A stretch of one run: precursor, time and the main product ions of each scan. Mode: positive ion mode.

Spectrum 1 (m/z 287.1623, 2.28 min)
106.052 8
112.089 6
116.070 100
120.084 8
130.052 5
169.113 12
171.116 9
174.086 6
175.111 8
185.168 9
213.158 11
214.131 37
217.134 6
223.159 5

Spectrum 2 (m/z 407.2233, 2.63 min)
116.072 17
183.150 28
187.071 18
199.105 12
211.142 14
215.142 16
217.118 100
218.126 14
241.118 13
242.156 13
243.135 17
286.138 23
312.191 21
359.191 12

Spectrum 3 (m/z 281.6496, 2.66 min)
86.082 30
86.096 71
104.051 32
132.106 31
157.097 26
175.112 65
185.089 100
203.103 57
228.136 27
229.122 40
229.152 60
238.106 25
246.146 73
272.109 56

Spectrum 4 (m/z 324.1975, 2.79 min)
86.094 10
110.073 12
116.072 100
120.079 13
166.063 18
169.131 11
171.152 23
185.167 12
199.139 14
209.102 58
244.128 23
251.151 18
261.135 15
322.183 41

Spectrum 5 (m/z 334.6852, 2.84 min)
86.098 8
156.104 9
167.083 10
184.108 13
195.079 9
201.124 100
202.126 11
212.102 51
229.118 31
229.156 63
230.155 6
239.142 4
309.148 6
326.173 5

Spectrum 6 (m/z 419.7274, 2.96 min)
116.071 3
155.081 6
183.150 9
213.089 9
217.134 10
230.115 100
231.117 13
240.168 5
245.130 9
252.136 8
337.226 10
365.219 15
366.224 3
399.202 6

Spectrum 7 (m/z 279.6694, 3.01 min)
86.097 16
120.080 100
121.086 19
135.107 13
166.088 63
169.134 33
171.149 82
172.154 14
182.094 14
182.120 21
183.134 19
197.128 16
199.146 52
263.139 32

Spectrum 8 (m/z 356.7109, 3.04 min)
116.068 41
180.078 23
181.096 20
183.127 20
199.181 43
227.178 47
229.155 100
230.161 22
233.136 20
240.147 52
241.157 18
249.141 14
269.110 15
337.187 12

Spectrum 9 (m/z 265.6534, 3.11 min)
86.091 28
115.079 50
116.071 47
127.086 100
128.100 23
130.063 20
132.081 31
155.082 69
172.121 22
217.134 52
245.129 40
252.122 23
253.137 21
256.150 41

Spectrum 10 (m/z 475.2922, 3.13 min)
120.081 10
169.131 5
183.153 11
197.130 5
211.147 8
217.133 8
219.152 7
229.155 100
230.155 11
231.173 6
245.128 17
248.152 5
473.279 26
475.289 44

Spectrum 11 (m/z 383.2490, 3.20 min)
116.070 100
183.150 26
185.150 13
209.105 25
211.144 22
213.159 16
227.091 16
229.158 90
230.157 16
244.132 62
309.165 15
310.206 18
322.193 16
376.197 15

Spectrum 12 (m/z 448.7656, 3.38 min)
116.074 90
129.066 16
171.149 100
172.153 10
196.120 10
199.145 41
226.126 11
227.103 16
229.163 10
244.133 13
245.130 37
342.175 20
358.200 10
447.189 10

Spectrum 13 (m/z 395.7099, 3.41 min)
116.070 27
117.077 7
120.081 8
223.155 5
229.156 100
230.162 20
231.158 6
234.137 7
237.131 18
247.144 7
252.124 7
280.146 7
350.207 7
376.208 5

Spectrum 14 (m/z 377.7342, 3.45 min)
116.070 25
180.075 23
183.147 16
195.111 18
197.134 26
217.130 19
229.155 100
237.170 16
240.174 20
282.196 18
290.144 32
296.199 28
360.193 22
376.118 15

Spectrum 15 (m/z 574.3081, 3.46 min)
110.069 12
116.071 100
167.120 11
187.107 63
195.115 17
215.107 17
215.140 47
219.149 15
229.156 27
230.118 9
247.144 9
326.209 13
366.179 13
574.316 24

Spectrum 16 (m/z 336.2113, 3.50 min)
86.101 32
120.082 100
132.102 77
171.148 54
195.115 26
196.118 35
197.131 37
199.144 71
207.110 21
217.136 36
245.114 22
296.195 23
314.183 36
334.164 28

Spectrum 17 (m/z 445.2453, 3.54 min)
136.076 28
217.136 42
229.156 87
230.158 14
235.145 85
236.146 14
245.129 44
246.137 12
263.139 100
264.139 16
286.178 21
383.228 88
384.230 15
399.208 20

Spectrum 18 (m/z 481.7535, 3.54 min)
116.070 13
120.082 100
143.118 14
171.112 35
199.106 17
217.131 32
223.108 87
224.106 12
227.101 32
229.154 24
245.128 25
268.161 10
326.171 26
415.226 11

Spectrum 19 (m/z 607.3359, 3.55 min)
116.072 11
183.150 17
213.168 10
215.145 10
229.154 23
230.113 100
231.117 10
235.108 9
244.134 13
263.138 13
337.224 16
376.178 10
592.349 9
594.320 14

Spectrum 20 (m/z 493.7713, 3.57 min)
116.072 100
136.076 8
183.148 15
199.143 7
217.134 14
229.156 38
235.148 15
245.128 14
252.135 7
263.145 23
337.223 13
365.219 13
383.228 14
399.199 12

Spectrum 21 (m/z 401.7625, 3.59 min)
116.069 21
166.061 26
183.153 13
223.154 22
229.128 20
229.155 100
234.125 20
249.091 20
251.145 34
252.161 12
279.142 11
362.186 12
364.233 41
376.202 22

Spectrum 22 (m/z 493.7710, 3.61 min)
116.071 100
136.078 12
187.146 12
217.135 8
229.150 28
235.148 12
240.172 9
245.124 16
263.137 18
266.124 8
337.226 12
365.216 20
383.237 8
491.256 15

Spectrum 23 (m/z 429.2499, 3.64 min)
116.072 7
174.055 8
199.107 8
202.060 6
229.155 100
246.118 7
296.101 6
298.176 23
299.108 24
299.171 9
300.106 6
312.167 6
384.195 6
429.251 32

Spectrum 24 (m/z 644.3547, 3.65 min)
116.071 94
182.081 100
215.142 47
229.158 68
230.118 71
244.123 71
245.113 69
263.141 69
281.149 53
291.180 49
326.207 89
344.190 44
507.251 76
583.317 49

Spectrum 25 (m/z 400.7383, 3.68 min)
116.071 100
175.107 14
183.149 24
185.130 12
211.143 21
218.163 11
229.156 36
230.154 17
240.149 11
243.113 13
244.135 11
281.152 16
334.186 16
362.172 12

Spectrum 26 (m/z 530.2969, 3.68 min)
185.168 18
195.111 18
213.162 27
215.138 37
217.137 17
223.151 15
226.118 26
229.111 15
229.155 100
230.153 18
244.131 29
328.223 16
438.262 14
530.289 46

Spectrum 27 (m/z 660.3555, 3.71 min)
183.143 24
215.135 11
217.137 15
221.134 13
226.117 12
227.100 12
229.156 100
230.111 30
244.132 58
245.113 63
344.177 14
383.227 17
384.229 11
429.184 12

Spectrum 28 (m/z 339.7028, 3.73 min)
116.072 72
117.065 5
185.110 11
186.114 6
195.091 8
212.085 9
212.118 100
213.120 18
223.090 10
240.110 7
280.177 5
291.039 5
325.201 26
326.202 8

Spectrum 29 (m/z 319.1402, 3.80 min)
108.056 3
160.093 3
162.899 3
163.051 4
204.090 3
215.093 4
221.089 2
226.047 3
231.123 14
264.038 3
277.131 29
278.136 4
281.099 3
319.140 100

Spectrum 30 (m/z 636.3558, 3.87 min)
166.089 100
171.143 39
195.112 25
199.145 39
227.104 25
229.157 76
244.135 27
245.115 32
245.132 39
265.149 47
360.193 27
491.245 66
492.259 31
583.325 50

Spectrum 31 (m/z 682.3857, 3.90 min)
197.130 15
215.138 18
230.113 27
243.128 12
244.129 11
245.117 34
263.140 44
340.158 18
360.193 100
361.190 20
425.241 15
454.243 13
653.367 30
679.332 20

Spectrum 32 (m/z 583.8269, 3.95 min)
199.100 10
213.152 11
227.105 27
229.117 15
229.151 12
241.156 32
245.121 11
342.184 11
344.181 100
345.183 19
360.189 31
427.265 14
455.266 10
472.298 9

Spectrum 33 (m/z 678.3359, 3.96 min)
183.149 80
184.151 18
211.147 46
229.157 16
240.051 42
258.062 60
259.069 20
325.140 100
326.143 28
326.210 79
353.136 69
354.139 16
563.269 25
678.335 92

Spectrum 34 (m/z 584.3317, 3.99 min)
183.146 55
211.147 54
215.146 25
227.102 23
229.157 70
230.116 48
231.122 100
243.147 30
259.118 55
326.210 51
356.170 41
360.188 51
469.242 33
469.253 34

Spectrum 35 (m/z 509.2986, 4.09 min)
116.071 14
140.112 11
229.160 35
230.102 12
254.154 9
281.150 100
282.154 22
326.209 11
366.202 9
366.251 11
394.233 52
394.269 12
395.227 11
509.295 26

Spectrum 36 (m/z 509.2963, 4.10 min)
116.070 43
144.082 13
215.141 13
229.151 38
230.153 15
245.113 15
255.111 20
264.122 14
281.147 100
282.157 31
326.214 16
366.058 17
394.238 58
509.291 35

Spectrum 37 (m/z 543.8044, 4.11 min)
116.071 100
183.151 7
229.157 49
233.145 14
245.101 6
245.131 7
265.130 6
283.115 6
326.198 8
342.188 7
376.225 7
392.172 6
393.167 6
430.212 6

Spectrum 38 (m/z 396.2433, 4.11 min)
84.046 12
185.107 20
195.091 25
212.120 56
229.156 100
230.153 12
233.059 12
244.132 13
247.112 19
251.095 11
283.084 10
325.196 29
326.218 12
353.198 56

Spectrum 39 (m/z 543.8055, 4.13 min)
116.073 100
183.150 17
229.123 8
229.155 36
233.145 13
234.143 6
245.099 6
245.131 14
250.915 7
255.177 6
271.181 7
281.115 6
391.239 6
392.164 6

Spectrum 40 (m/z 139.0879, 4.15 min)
95.060 6
109.077 18
120.046 6
121.077 22
139.089 100

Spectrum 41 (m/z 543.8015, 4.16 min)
95.044 22
116.067 53
207.112 87
211.147 34
216.101 21
227.106 22
229.130 31
229.158 100
233.140 50
253.157 24
283.102 23
284.166 48
301.158 25
365.191 33

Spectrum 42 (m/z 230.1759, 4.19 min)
87.097 7
132.073 13
132.104 100
133.110 8
147.096 4
149.132 9
181.101 21
182.057 5
184.175 22
185.181 13
212.161 6
213.098 6
214.102 6
230.179 56

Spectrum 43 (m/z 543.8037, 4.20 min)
116.072 100
183.153 13
215.149 6
218.091 10
229.156 44
230.159 9
233.143 28
234.141 6
245.103 6
255.116 9
261.136 31
310.091 6
365.168 8
386.181 9

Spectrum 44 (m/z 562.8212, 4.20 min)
116.070 19
119.090 25
120.082 27
171.147 35
181.093 20
199.149 36
227.106 32
229.120 23
229.157 46
230.114 18
246.118 20
342.186 43
344.178 100
455.264 21

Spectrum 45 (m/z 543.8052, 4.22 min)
86.102 8
116.072 100
117.082 13
218.083 7
229.154 28
230.160 8
233.142 9
234.140 10
245.126 7
283.105 10
336.160 7
358.187 10
392.176 7
542.294 7

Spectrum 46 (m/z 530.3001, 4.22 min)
177.102 13
180.128 11
229.157 100
245.126 16
246.103 12
271.144 20
283.056 13
284.149 21
299.140 22
309.202 12
315.155 13
376.221 15
428.204 12
530.302 49

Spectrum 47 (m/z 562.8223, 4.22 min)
133.081 33
171.148 51
199.156 63
227.109 64
229.156 76
230.110 67
245.135 37
331.126 35
342.187 42
344.186 100
345.189 40
455.262 36
472.235 35
561.303 36

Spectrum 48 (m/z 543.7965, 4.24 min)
109.104 17
116.068 100
148.070 26
173.099 17
211.147 24
215.138 75
229.152 65
230.114 35
230.156 21
233.139 50
243.161 21
271.097 19
453.155 22
536.317 19

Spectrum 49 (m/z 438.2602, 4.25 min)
116.069 100
154.090 18
182.118 22
185.137 19
188.151 19
215.137 20
221.110 19
229.153 36
244.086 20
291.144 20
295.206 25
323.209 28
344.188 18
411.211 20

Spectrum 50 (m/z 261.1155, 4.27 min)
98.057 16
113.027 15
120.083 17
216.097 9
216.115 9
219.082 8
244.102 11
261.119 100

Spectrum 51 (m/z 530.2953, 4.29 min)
116.071 38
127.092 18
166.096 32
217.083 18
229.154 79
238.130 30
241.110 18
264.159 28
265.166 24
284.150 21
330.201 18
398.194 23
528.250 19
530.299 100

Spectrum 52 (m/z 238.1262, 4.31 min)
163.078 23
170.094 5
176.095 9
181.954 2
197.962 3
208.085 5
221.065 5
238.129 100

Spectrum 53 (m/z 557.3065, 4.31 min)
116.068 9
229.148 11
229.164 16
245.118 100
246.111 9
259.183 12
263.147 12
287.174 13
314.168 8
342.183 13
360.195 33
373.177 10
455.263 12
554.330 7

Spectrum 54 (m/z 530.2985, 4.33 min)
116.077 11
217.114 18
229.159 100
230.162 24
267.138 24
283.109 15
299.135 11
323.236 11
338.192 19
376.234 11
414.175 12
415.168 11
458.218 11
530.304 70

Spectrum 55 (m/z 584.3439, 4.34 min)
116.067 50
164.100 33
211.149 55
215.139 72
218.122 49
229.156 86
243.148 43
244.129 46
245.118 37
306.156 43
324.136 35
437.267 66
553.343 39
584.344 100

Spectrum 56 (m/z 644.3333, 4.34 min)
116.070 34
227.121 26
229.157 100
251.140 20
255.121 23
264.207 26
267.121 23
293.133 25
299.286 20
364.107 20
365.225 35
409.198 20
472.335 20
500.228 24

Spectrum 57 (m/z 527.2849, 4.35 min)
116.071 13
200.072 61
201.072 18
207.119 8
229.105 8
229.155 94
230.158 11
243.142 7
244.114 7
246.134 7
271.148 28
299.143 100
300.150 13
334.110 7

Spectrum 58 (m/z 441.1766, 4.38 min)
116.074 37
167.057 16
185.072 24
197.074 16
244.132 25
248.116 24
266.126 100
268.124 17
294.120 46
296.108 25
359.074 16
439.294 20
439.377 19
441.176 28

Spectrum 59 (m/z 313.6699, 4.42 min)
86.092 24
116.073 100
133.107 22
136.081 18
183.149 25
188.050 35
197.092 14
216.879 15
231.125 25
267.099 16
273.137 100
274.146 22
277.174 16
301.136 61

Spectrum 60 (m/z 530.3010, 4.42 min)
116.071 16
129.102 16
188.084 17
199.127 21
229.157 100
284.104 16
290.134 19
302.156 18
359.219 15
371.671 15
423.211 16
487.167 16
515.159 21
530.294 61

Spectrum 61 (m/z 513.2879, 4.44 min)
86.100 20
171.154 35
173.129 20
174.152 18
177.118 19
227.118 23
229.154 23
245.118 100
274.112 21
328.125 19
349.183 18
373.175 19
409.264 17
475.268 22

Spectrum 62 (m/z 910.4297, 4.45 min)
98.071 16
229.162 23
245.089 17
292.121 14
326.215 14
344.185 16
364.112 13
383.214 22
383.236 15
428.209 18
649.327 13
797.349 18
797.375 17
910.440 100

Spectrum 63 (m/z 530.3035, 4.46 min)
132.110 21
133.086 25
169.130 15
227.125 19
229.155 100
247.093 17
275.013 14
302.154 21
329.050 15
341.217 23
399.201 15
415.234 20
478.197 18
505.186 15

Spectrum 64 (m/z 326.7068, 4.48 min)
129.099 29
159.018 21
169.141 15
183.051 15
185.167 47
187.082 18
203.085 16
228.141 15
244.129 100
246.029 17
246.138 16
303.060 24
310.191 19
325.176 25

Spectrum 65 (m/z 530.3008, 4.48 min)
202.066 17
229.156 100
235.113 13
301.083 16
317.171 14
322.158 14
326.211 17
342.173 14
363.113 14
383.139 16
406.222 16
461.126 17
528.385 14
530.302 78

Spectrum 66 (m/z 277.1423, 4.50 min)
147.117 28
167.056 61
217.097 49
220.115 47
222.114 40
233.135 34
255.003 34
262.129 35
267.092 51
277.145 100

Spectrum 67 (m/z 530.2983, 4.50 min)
95.085 21
155.070 21
183.172 21
215.145 20
229.156 100
259.043 21
336.082 21
349.175 26
358.129 21
377.237 32
419.210 21
433.175 21
452.259 23
530.293 83

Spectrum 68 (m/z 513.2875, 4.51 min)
115.096 29
121.079 21
172.154 19
174.129 46
213.124 43
215.133 32
229.158 30
240.137 25
242.099 22
245.116 100
255.093 19
358.203 22
363.161 19
455.284 29

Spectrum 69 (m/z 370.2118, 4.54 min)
132.104 10
160.055 10
178.058 9
183.146 12
188.045 9
206.058 13
211.128 7
211.145 8
229.157 100
230.152 15
273.134 98
274.141 19
301.131 85
302.135 14

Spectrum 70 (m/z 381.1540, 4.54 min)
119.094 21
161.051 18
164.105 19
178.059 25
211.112 20
220.134 15
229.155 24
273.143 62
280.116 15
315.116 16
323.120 15
347.240 21
357.005 16
381.155 100

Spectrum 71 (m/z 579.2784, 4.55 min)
110.071 61
116.080 51
133.091 58
178.141 60
185.135 47
203.073 49
227.084 48
281.167 49
326.202 69
335.157 49
415.066 49
430.167 48
432.200 100
577.364 56

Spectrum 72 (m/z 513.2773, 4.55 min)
120.081 11
167.123 11
170.122 10
199.153 16
209.096 9
227.117 9
229.161 15
245.114 100
246.116 22
269.167 9
295.162 14
342.187 18
396.698 10
486.266 9

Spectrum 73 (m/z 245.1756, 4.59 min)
132.100 100
154.074 34
157.108 38
159.890 9
181.153 45
185.085 45
191.148 40
197.133 40
198.194 59
203.010 39
216.140 35
229.047 51

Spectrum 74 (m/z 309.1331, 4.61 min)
140.152 4
145.121 3
147.069 6
182.077 2
183.153 6
237.107 9
265.102 9
268.153 7
275.146 5
287.072 6
309.131 100

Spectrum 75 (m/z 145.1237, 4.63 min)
121.970 13
145.120 100

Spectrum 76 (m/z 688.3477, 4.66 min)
183.148 35
229.137 32
229.161 23
240.062 21
326.213 96
327.206 23
335.154 100
336.161 20
363.138 55
440.253 23
441.238 23
460.195 32
573.289 26
574.243 20

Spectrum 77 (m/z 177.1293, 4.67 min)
123.090 6
149.023 100
150.029 12
158.072 10
167.027 10

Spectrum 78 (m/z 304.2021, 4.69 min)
148.063 31
162.063 22
173.040 24
174.869 17
219.078 20
227.158 15
232.102 23
245.074 67
248.143 100
262.121 15
263.155 22
274.774 12
275.162 17
286.193 28

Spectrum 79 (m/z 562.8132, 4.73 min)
101.072 22
202.146 20
227.099 41
229.155 29
245.120 40
248.105 20
271.176 21
292.103 20
295.172 48
320.069 19
342.198 21
344.186 100
358.217 30
455.251 22

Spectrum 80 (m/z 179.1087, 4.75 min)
150.029 12
154.940 20
166.070 16
171.029 16
179.109 100

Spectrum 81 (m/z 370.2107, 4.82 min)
86.096 17
132.101 10
136.075 13
147.065 13
206.050 12
211.141 21
229.155 100
230.142 11
259.114 9
273.142 25
301.112 11
312.063 9
323.088 10
328.122 10

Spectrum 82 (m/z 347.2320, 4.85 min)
150.050 23
156.081 23
170.070 5
197.128 24
200.170 100
201.174 23
229.148 22
246.092 22
261.069 15
265.107 16
267.199 14
294.131 14
311.065 26

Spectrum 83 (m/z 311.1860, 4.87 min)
154.062 12
181.052 16
181.117 17
209.088 20
209.123 30
210.127 23
237.114 100
240.102 12
255.128 55
256.138 21
270.129 12
276.209 13
289.111 12
293.171 24

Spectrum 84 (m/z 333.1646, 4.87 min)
181.967 56
220.116 62
220.140 100
229.128 62
240.943 56
259.009 96
276.078 76
277.094 43
289.170 27
304.124 52
327.079 72
331.194 54

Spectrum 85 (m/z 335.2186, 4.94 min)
171.110 15
202.100 15
207.112 11
235.035 12
244.111 13
264.089 11
264.131 15
287.147 13
291.202 11
292.099 13
310.039 11
317.300 11
319.220 10
335.216 100

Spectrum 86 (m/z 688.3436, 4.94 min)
183.151 44
211.143 36
250.064 20
268.072 41
326.211 100
327.207 14
335.152 79
336.154 11
363.147 44
364.156 14
460.203 21
573.284 33
574.292 14
688.354 16

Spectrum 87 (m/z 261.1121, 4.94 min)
95.079 16
167.115 12
220.108 10
234.146 11
259.205 11
261.113 100

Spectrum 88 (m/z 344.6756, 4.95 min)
105.036 10
110.074 6
116.070 100
183.148 8
211.147 14
212.146 7
230.143 6
250.066 8
251.153 6
268.071 28
270.074 11
335.073 6
335.153 45
336.155 15

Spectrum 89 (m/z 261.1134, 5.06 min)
136.072 95
164.029 72
199.018 67
219.112 55
221.761 30
225.141 62
243.144 69
245.080 77
259.164 100

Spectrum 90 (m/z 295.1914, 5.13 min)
116.074 8
166.088 11
175.113 16
193.124 11
195.173 8
221.117 47
222.125 7
235.038 8
235.101 7
239.131 16
240.132 6
261.067 7
271.074 7
295.195 100

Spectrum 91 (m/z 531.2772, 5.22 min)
118.088 22
119.086 100
127.043 19
229.154 46
263.086 20
307.126 16
320.018 21
326.135 15
397.187 20
404.986 15
415.061 14
415.207 43
416.213 24
531.278 19

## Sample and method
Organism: Staphylococcus hominis
MS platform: maXis
Study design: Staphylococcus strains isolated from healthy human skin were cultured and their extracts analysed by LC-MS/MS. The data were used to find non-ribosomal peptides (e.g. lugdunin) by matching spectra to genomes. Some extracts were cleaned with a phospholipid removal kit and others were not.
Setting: healthy human skin isolate
Extract: methanol
Medium: Tryptic Soy Broth
Material: bacterial culture supernatant extract
Study: Staphylococcus healthy skin isolates
Repository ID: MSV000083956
